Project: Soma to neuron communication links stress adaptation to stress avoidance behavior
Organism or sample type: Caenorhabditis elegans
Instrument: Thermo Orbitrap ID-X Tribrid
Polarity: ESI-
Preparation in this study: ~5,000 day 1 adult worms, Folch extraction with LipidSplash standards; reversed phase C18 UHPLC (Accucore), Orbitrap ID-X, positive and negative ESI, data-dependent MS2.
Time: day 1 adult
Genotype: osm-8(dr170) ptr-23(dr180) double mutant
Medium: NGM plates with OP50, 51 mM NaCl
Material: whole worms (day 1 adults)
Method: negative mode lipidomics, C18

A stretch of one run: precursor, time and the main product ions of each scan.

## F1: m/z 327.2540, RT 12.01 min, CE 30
59.014;55
97.066;23
99.045;18
102.889;16
113.061;25
187.039;20
276.138;20
327.257;100

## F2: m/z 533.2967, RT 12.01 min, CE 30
59.014;100
113.061;37
136.995;36
470.040;36

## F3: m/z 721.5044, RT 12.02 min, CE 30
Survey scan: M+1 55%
147.591;100
482.877;92

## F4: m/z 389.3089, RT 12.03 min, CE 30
59.014;100
70.479;5
77.830;5
87.009;6
96.429;6
291.468;6

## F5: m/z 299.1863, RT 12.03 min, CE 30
58.088;31
59.014;100
65.956;28
87.009;53
88.031;29
113.061;33
164.022;29
217.003;31

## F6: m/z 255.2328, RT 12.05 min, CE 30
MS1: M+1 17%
87.008;1
255.233;100

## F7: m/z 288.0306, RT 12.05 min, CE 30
59.014;100
185.963;5
203.972;12
227.973;16
228.981;5
265.856;2

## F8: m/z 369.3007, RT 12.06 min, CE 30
59.014;100
60.048;63
349.935;67

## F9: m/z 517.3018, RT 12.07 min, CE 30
59.014;100
71.873;32
89.522;39
103.688;31
111.283;31
122.015;34
465.992;38

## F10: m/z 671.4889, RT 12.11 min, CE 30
115.020;92
118.891;84
345.048;100
401.226;99

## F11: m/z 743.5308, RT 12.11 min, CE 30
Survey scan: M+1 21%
198.046;9
236.008;9
267.234;42
268.237;25
279.233;64
280.238;98
281.244;100
282.248;47
283.256;28
284.259;11
743.531;21

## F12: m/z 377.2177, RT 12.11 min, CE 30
54.027;36
59.014;100
111.046;40
362.921;43
374.969;31

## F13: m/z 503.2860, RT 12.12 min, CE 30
59.014;100
111.046;30
113.061;56
115.985;25
143.071;31
208.084;30
231.241;26
241.924;27

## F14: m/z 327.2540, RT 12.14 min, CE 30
59.014;44
309.245;25
327.256;100

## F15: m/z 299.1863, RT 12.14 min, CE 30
59.014;96
87.009;51
198.966;29
281.176;41
288.272;29
299.190;100

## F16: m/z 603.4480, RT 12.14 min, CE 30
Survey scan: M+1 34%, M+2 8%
105.861;100
193.557;88
383.600;97
496.187;82

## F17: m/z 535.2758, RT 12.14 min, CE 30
57.034;100
99.046;88
221.070;72
296.956;74
367.728;76
394.080;84

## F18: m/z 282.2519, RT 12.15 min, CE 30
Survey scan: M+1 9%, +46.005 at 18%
60.556;6
63.548;7
92.738;7
140.490;9
254.324;7
266.456;6
282.252;100

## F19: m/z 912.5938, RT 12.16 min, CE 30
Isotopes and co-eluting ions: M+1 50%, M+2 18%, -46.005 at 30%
141.017;100
279.234;7
478.434;5
848.723;5

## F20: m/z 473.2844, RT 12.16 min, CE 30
59.014;37
87.009;8
97.066;8
143.071;10
473.282;100

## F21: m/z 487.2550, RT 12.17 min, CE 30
59.014;100
59.344;36
61.479;39
71.644;41
81.348;37
98.589;41
123.461;54
161.331;42
228.473;40
241.112;40

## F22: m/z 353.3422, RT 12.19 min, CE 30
82.936;16
96.318;18
104.661;16
209.658;24
353.347;100

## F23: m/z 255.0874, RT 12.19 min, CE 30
255.125;1
255.161;2
255.197;14
255.232;100
255.260;1

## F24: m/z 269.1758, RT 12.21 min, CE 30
72.993;68
269.176;100

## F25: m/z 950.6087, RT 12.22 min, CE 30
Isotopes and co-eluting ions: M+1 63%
112.510;15
124.688;14
127.202;17
141.017;100
236.645;16
255.889;14

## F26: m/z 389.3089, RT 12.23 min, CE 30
55.099;5
55.506;4
58.329;5
59.014;100
71.284;5
79.466;5
87.009;10
93.454;4
99.045;5
204.332;4
238.479;5

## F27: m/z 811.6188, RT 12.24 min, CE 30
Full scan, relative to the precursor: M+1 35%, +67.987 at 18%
241.217;28
288.252;6
288.293;100
737.585;18

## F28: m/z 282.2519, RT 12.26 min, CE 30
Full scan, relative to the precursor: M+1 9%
57.944;6
83.050;8
143.016;8
282.251;100

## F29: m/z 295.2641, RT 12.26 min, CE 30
295.228;22
295.266;100

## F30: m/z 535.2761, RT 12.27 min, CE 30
59.014;100
73.885;40
74.938;41
97.066;49
113.060;51

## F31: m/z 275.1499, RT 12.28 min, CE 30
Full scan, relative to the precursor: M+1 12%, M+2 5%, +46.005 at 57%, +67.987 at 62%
57.035;48
59.014;100
87.009;39
275.148;79

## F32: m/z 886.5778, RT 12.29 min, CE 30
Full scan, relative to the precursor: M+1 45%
107.632;18
141.017;100
142.808;19
196.014;18
406.644;20
679.886;22

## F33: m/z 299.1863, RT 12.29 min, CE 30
59.014;65
87.009;82
91.008;33
107.112;29
299.189;100

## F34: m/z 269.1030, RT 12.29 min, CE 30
72.993;74
269.102;100

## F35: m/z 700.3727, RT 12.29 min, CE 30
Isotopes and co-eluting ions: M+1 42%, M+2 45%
88.097;8
205.314;11
359.186;100
378.200;12
474.622;10

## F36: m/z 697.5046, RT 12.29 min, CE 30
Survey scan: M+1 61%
78.208;92
210.741;100
503.348;82
622.914;92

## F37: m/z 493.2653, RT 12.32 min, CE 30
57.034;66
59.014;100
194.785;60
434.367;70
440.030;62
457.394;57

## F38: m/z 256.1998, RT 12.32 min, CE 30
87.009;26
256.201;100

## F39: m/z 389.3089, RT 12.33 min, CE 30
59.014;100
87.009;11
99.046;7
153.124;5

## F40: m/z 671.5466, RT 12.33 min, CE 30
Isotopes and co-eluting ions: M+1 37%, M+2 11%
72.063;89
88.223;77
116.475;91
367.195;100

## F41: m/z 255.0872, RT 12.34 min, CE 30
255.124;1
255.162;1
255.197;13
255.232;100
255.260;1

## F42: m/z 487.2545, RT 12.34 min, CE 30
59.014;100
82.891;44
87.009;40
121.072;41

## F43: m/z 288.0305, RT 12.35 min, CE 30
59.014;100
185.963;5
203.972;11
227.974;15
228.980;4

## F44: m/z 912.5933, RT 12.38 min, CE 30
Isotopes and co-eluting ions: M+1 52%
124.807;2
141.017;100
281.250;5

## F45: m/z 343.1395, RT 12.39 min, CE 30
51.308;21
59.014;100
92.715;20
132.737;19
237.600;19
310.347;19

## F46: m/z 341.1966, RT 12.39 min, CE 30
59.014;88
73.314;100
91.335;83
159.940;83
341.192;96

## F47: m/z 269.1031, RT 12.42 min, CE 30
72.993;100

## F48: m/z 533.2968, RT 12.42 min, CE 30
59.014;100
217.172;60
303.187;47
450.660;47

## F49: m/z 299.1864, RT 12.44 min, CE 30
53.063;29
59.014;100
87.009;48
217.002;35
299.189;98

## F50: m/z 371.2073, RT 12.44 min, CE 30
59.014;100
76.684;24
87.009;28
232.411;25
371.211;55

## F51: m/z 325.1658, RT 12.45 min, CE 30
53.009;62
281.212;100

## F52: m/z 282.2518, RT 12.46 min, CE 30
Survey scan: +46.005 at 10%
78.059;8
83.051;10
99.045;9
101.032;8
282.252;100

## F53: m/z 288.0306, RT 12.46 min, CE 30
59.014;100
185.963;5
203.973;12
227.973;13
228.980;6

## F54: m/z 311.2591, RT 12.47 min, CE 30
223.208;83
311.260;100

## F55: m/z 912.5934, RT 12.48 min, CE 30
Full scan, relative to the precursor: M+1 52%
114.106;2
141.017;100
281.250;5
432.157;3
563.693;2

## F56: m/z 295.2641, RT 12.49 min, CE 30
124.836;11
177.875;10
240.153;11
259.755;10
295.265;100

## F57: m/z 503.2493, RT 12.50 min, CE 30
59.014;100
64.027;24
167.137;25
418.479;24

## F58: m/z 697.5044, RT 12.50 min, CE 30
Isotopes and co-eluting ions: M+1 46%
87.009;62
97.066;56
112.986;61
113.061;64
121.029;30
143.072;38
170.941;33
231.237;33
249.189;51
277.218;75
301.220;38
356.981;31
697.507;100

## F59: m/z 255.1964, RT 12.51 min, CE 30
255.124;1
255.160;2
255.197;12
255.232;100
255.260;1

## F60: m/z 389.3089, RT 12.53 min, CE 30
59.014;100
87.009;6
161.048;6
253.848;5

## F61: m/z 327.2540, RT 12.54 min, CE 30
59.014;52
139.897;15
327.257;100

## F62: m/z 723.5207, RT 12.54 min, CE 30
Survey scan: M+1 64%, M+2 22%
88.586;78
128.282;100
366.382;86

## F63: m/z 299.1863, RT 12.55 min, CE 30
50.048;39
59.014;49
60.924;28
87.009;69
299.189;100
